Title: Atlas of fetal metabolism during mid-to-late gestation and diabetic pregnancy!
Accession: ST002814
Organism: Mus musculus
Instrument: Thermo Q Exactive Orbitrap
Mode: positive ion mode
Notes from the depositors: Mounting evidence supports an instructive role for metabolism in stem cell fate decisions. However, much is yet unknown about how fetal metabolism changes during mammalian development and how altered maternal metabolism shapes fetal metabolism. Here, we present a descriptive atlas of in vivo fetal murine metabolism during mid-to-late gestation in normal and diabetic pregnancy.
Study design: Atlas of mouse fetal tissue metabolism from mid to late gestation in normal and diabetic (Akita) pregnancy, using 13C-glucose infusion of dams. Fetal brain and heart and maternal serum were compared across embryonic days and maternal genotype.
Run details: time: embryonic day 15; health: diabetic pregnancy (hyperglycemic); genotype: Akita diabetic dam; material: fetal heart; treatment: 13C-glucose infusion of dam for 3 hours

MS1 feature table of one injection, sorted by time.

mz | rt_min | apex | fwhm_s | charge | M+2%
220.8897 | 17.12 | 5.4e3 | 14 | - | -
398.8151 | 17.12 | 5.3e3 | 17 | - | -
344.8549 | 17.12 | 5.1e3 | 14 | - | -
209.0690 | 17.18 | 3.6e4 | 89 | - | -
300.8413 | 17.18 | 3.1e4 | 32 | - | -
212.1295 | 17.18 | 2.9e4 | 28 | - | -
153.9579 | 17.18 | 2.5e4 | 49 | - | -
222.9173 | 17.18 | 1.9e4 | 39 | - | -
137.9805 | 17.18 | 1.5e4 | 45 | - | -
142.0267 | 17.18 | 1.4e4 | 53 | - | -
258.8844 | 17.18 | 1.2e4 | 35 | - | -
200.9355 | 17.18 | 9.3e3 | 53 | - | -
406.8035 | 17.18 | 9.1e3 | 42 | - | -
212.9410 | 17.18 | 8.4e3 | 28 | - | -
266.9071 | 17.18 | 8.0e3 | 56 | - | -
218.8601 | 17.18 | 5.9e3 | 21 | - | -
236.8677 | 17.18 | 5.0e3 | 21 | - | -
156.9456 | 17.24 | 3.0e4 | 56 | - | -
219.9297 | 17.24 | 2.2e4 | 39 | - | -
202.9181 | 17.24 | 2.0e4 | 32 | - | -
272.0330 | 17.24 | 2.0e4 | 35 | - | -
158.9222 | 17.24 | 1.8e4 | 39 | - | -
234.9230 | 17.24 | 1.6e4 | 28 | - | -
211.9572 | 17.24 | 1.3e4 | 32 | - | -
394.8460 | 17.24 | 1.2e4 | 25 | - | -
242.9105 | 17.24 | 1.1e4 | 36 | - | -
235.9570 | 17.24 | 9.2e3 | 36 | - | -
290.9181 | 17.24 | 8.1e3 | 43 | - | -
500.8698 | 17.24 | 7.8e3 | 53 | - | -
278.9125 | 17.24 | 7.6e3 | 36 | - | -
356.0155 | 17.24 | 6.6e3 | 25 | - | -
312.0254 | 17.24 | 6.5e3 | 32 | - | -
182.9492 | 17.24 | 6.0e3 | 21 | - | -
390.8296 | 17.24 | 5.7e3 | 25 | - | -
90.1113 | 17.24 | 5.5e3 | 88 | - | -
322.9026 | 17.24 | 5.2e3 | 39 | - | -
218.8958 | 17.30 | 6.8e4 | 39 | - | -
178.9032 | 17.30 | 5.1e4 | 39 | - | -
284.8673 | 17.30 | 2.9e4 | 43 | - | -
180.9043 | 17.30 | 1.9e4 | 36 | - | -
